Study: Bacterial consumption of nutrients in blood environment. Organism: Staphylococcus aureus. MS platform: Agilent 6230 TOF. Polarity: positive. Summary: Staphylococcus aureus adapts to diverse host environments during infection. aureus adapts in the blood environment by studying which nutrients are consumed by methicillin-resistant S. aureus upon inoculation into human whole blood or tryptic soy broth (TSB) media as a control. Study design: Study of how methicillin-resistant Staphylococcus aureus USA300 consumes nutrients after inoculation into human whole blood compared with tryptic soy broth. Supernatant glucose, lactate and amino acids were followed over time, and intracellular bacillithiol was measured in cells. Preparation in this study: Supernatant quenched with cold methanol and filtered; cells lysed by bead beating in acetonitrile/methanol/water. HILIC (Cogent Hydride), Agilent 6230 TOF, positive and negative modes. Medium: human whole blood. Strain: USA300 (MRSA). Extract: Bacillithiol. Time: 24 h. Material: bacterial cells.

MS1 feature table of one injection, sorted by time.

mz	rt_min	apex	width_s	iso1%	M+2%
238.116	15.36	9.3e3	14	-	-
351.177	15.36	7.9e3	18	-	-
250.182	15.37	3.0e4	126	-	-
383.153	15.37	2.3e4	86	29	-
266.154	15.37	1.2e4	13	-	-
327.127	15.37	1.1e4	15	-	-
270.116	15.37	8.9e3	8	-	-
172.085	15.37	8.0e3	11	-	-
381.210	15.37	7.9e3	38	-	-
210.103	15.39	2.2e4	95	-	-
779.694	15.39	1.5e4	25	-	-
279.147	15.39	1.3e4	10	-	-
287.095	15.39	1.2e4	15	-	-
350.326	15.39	1.0e4	13	-	-
302.969	15.39	9.4e3	14	-	-
215.118	15.41	2.1e4	30	-	-
252.022	15.41	1.1e4	80	-	-
115.082	15.41	1.1e4	27	-	-
295.154	15.42	2.9e4	154	-	-
779.775	15.42	1.2e4	9	-	-
270.112	15.42	1.1e4	42	-	-
952.394	15.42	9.7e3	122	-	-
277.139	15.42	9.4e3	11	-	-
235.120	15.44	1.5e4	7	-	-
281.151	15.44	1.1e4	12	-	-
188.057	15.44	8.7e3	15	-	-
92.533	15.46	8.8e3	6	-	-
84.995	15.47	1.6e4	9	-	-
779.783	15.49	9.4e3	7	-	-
76.036	15.52	1.8e4	32	-	-
223.099	15.52	1.6e4	15	-	-
285.104	15.54	1.2e4	37	-	-
182.069	15.56	1.7e4	7	-	-
143.064	15.61	5.1e4	163	-	-
205.060	15.61	1.5e4	73	-	-
237.108	15.62	2.3e4	8	-	-
236.092	15.62	9.7e3	8	-	-
271.102	15.64	1.6e4	10	-	-
92.067	15.66	1.7e4	160	-	-
198.115	15.66	1.5e4	141	-	-
